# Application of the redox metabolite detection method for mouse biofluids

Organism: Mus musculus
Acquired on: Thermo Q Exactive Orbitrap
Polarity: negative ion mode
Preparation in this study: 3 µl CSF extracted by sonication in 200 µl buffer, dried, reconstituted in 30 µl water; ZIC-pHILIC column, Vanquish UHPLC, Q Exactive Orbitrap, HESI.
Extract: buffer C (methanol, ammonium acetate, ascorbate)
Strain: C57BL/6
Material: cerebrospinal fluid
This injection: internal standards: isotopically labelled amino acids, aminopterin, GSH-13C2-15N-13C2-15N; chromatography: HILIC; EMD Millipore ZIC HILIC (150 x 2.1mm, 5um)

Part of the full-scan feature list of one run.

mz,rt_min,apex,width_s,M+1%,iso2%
222.885,20.60,3.4e4,11,-,-
93.019,20.60,3.1e4,8,-,-
222.924,20.60,2.8e4,45,-,-
276.854,20.62,3.6e4,21,-,-
260.880,20.62,1.4e5,28,-,-
160.950,20.62,9.7e4,30,-,-
282.903,20.62,3.8e4,33,-,-
210.926,20.62,2.4e4,36,-,-
200.174,20.62,2.3e4,29,-,-
360.827,20.62,2.3e4,22,-,-
216.931,20.62,2.2e4,27,-,-
262.878,20.62,2.0e4,16,-,-
298.047,20.65,1.8e4,8,-,-
220.147,20.67,2.7e4,6,-,-
159.103,20.67,1.9e4,6,-,-
270.893,20.70,3.5e4,21,-,-
108.046,20.70,2.0e4,15,-,-
227.071,20.75,1.8e4,3,-,-
169.098,20.78,2.5e4,41,-,-
93.019,20.83,2.4e4,15,-,-
134.047,20.83,2.1e4,8,-,-
